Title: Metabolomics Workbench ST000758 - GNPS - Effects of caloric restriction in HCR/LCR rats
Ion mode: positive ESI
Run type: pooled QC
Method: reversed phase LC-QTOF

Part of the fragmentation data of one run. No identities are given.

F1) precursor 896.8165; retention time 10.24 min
m/z 201.1635, intensità 4
m/z 267.2101, intensità 5
m/z 269.2251, intensità 5
m/z 285.2207, intensità 8
m/z 287.2359, intensità 8
m/z 313.2733, intensità 13
m/z 337.2729, intensità 6
m/z 339.2882, intensità 7
m/z 549.4753, intensità 6
m/z 551.5004, intensità 24
m/z 575.5001, intensità 91
m/z 577.5151, intensità 100
m/z 597.4849, intensità 24
m/z 599.4993, intensità 22
m/z 623.5006, intensità 62
m/z 861.7277, intensità 4
m/z 879.7382, intensità 47
m/z 893.8681, intensità 5

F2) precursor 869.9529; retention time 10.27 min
m/z 88.1139, intensità 4
m/z 184.0793, intensità 6
m/z 370.3587, intensità 26
m/z 549.4829, intensità 11
m/z 574.4893, intensità 44
m/z 782.5626, intensità 70
m/z 782.5797, intensità 64
m/z 782.6060, intensità 13
m/z 852.7265, intensità 100

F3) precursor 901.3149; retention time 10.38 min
m/z 576.5059, intensità 11
m/z 577.5131, intensità 28
m/z 578.5184, intensità 74
m/z 579.5226, intensità 79
m/z 580.5233, intensità 17
m/z 596.8560, intensità 35
m/z 597.8597, intensità 19
m/z 600.5041, intensità 16
m/z 601.5144, intensità 100
m/z 602.5192, intensità 60
m/z 603.5306, intensità 46
m/z 604.5349, intensità 27
m/z 612.8833, intensità 17
m/z 626.5174, intensità 21
m/z 627.5230, intensità 28
m/z 883.7606, intensità 31
m/z 884.7673, intensità 23
m/z 901.3123, intensità 93

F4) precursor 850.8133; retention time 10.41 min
m/z 263.2363, intensità 2
m/z 264.2398, intensità 1
m/z 548.4714, intensità 2
m/z 549.4825, intensità 10
m/z 550.4869, intensità 25
m/z 551.4942, intensità 37
m/z 552.5035, intensità 41
m/z 553.5070, intensità 42
m/z 575.5001, intensità 27
m/z 576.5036, intensità 83
m/z 577.5069, intensità 100
m/z 578.5172, intensità 18
m/z 579.5221, intensità 22
m/z 603.5317, intensità 2
m/z 604.5314, intensità 5
m/z 605.5377, intensità 7
m/z 833.7427, intensità 5
m/z 848.0394, intensità 3

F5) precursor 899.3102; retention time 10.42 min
m/z 203.1784, intensità 5
m/z 269.2255, intensità 6
m/z 287.2354, intensità 9
m/z 313.2726, intensità 10
m/z 339.2890, intensità 8
m/z 551.4948, intensità 4
m/z 575.5005, intensità 7
m/z 576.5029, intensità 4
m/z 577.5156, intensità 100
m/z 578.5186, intensità 58
m/z 579.5316, intensità 9
m/z 580.5306, intensità 4
m/z 599.4992, intensità 20
m/z 600.5022, intensità 12
m/z 625.5143, intensità 33
m/z 626.5165, intensità 20
m/z 881.7540, intensità 13
m/z 882.7513, intensità 20

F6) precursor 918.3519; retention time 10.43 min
m/z 611.9089, intensità 6
m/z 612.8830, intensità 35
m/z 613.8879, intensità 100
m/z 614.8960, intensità 35
m/z 615.3076, intensità 1
m/z 615.5128, intensità 6
m/z 615.7044, intensità 1
m/z 615.8932, intensità 6
m/z 915.3990, intensità 5
m/z 918.3450, intensità 72

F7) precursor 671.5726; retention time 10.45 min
m/z 69.0744, intensità 1
m/z 135.1137, intensità 1
m/z 137.1366, intensità 2
m/z 147.1154, intensità 3
m/z 161.1294, intensità 1
m/z 175.1483, intensità 1
m/z 217.2005, intensità 2
m/z 229.1991, intensità 1
m/z 243.2087, intensità 3
m/z 273.2534, intensità 2
m/z 285.2179, intensità 2
m/z 303.2253, intensità 3
m/z 303.2444, intensità 1
m/z 369.3505, intensità 51
m/z 371.3563, intensità 3
m/z 671.5744, intensità 100

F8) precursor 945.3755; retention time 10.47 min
m/z 88.0789, intensità 3
m/z 88.1136, intensità 100
m/z 89.1165, intensità 8
m/z 663.4411, intensità 3
m/z 945.3716, intensità 52

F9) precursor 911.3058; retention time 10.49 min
m/z 577.5162, intensità 1
m/z 599.5016, intensità 2
m/z 601.5140, intensità 3
m/z 603.5303, intensità 3
m/z 605.5401, intensità 1
m/z 605.8371, intensità 2
m/z 606.8444, intensità 20
m/z 607.8511, intensità 24
m/z 608.8586, intensità 23
m/z 609.8637, intensità 17
m/z 610.8713, intensità 13
m/z 611.8747, intensità 9
m/z 612.8848, intensità 5
m/z 613.8844, intensità 2
m/z 627.5320, intensità 1
m/z 883.7567, intensità 1
m/z 900.7820, intensità 1
m/z 911.3055, intensità 100

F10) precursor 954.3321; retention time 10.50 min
m/z 59.0639, intensità 16
m/z 264.2704, intensità 22
m/z 369.3390, intensità 10
m/z 369.3476, intensità 17
m/z 370.2443, intensità 9
m/z 605.5421, intensità 11
m/z 608.8619, intensità 18
m/z 614.6202, intensità 11
m/z 653.5417, intensità 10
m/z 657.5564, intensità 10
m/z 680.5705, intensità 9
m/z 865.5637, intensità 17
m/z 918.8618, intensità 100
m/z 919.8669, intensità 36
m/z 936.8159, intensità 11
m/z 936.8640, intensità 53
m/z 937.8586, intensità 17
m/z 937.8914, intensità 12

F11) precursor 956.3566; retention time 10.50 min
m/z 59.0630, intensità 5
m/z 369.3568, intensità 1
m/z 370.3650, intensità 1
m/z 425.3050, intensità 1
m/z 575.5049, intensità 1
m/z 601.5363, intensità 2
m/z 602.5270, intensità 1
m/z 650.6333, intensità 1
m/z 651.6361, intensità 2
m/z 673.5109, intensità 1
m/z 920.8274, intensità 1
m/z 920.8667, intensità 2
m/z 938.8513, intensità 1
m/z 938.8972, intensità 3
m/z 939.7486, intensità 3
m/z 939.8200, intensità 1
m/z 953.2871, intensità 1
m/z 956.3491, intensità 100

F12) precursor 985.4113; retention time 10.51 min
m/z 88.1134, intensità 12
m/z 89.1165, intensità 1
m/z 102.1283, intensità 7
m/z 103.1315, intensità 1
m/z 369.3446, intensità 1
m/z 879.7186, intensità 1
m/z 967.8091, intensità 1
m/z 968.8098, intensità 1
m/z 982.2130, intensità 1
m/z 985.4053, intensità 100
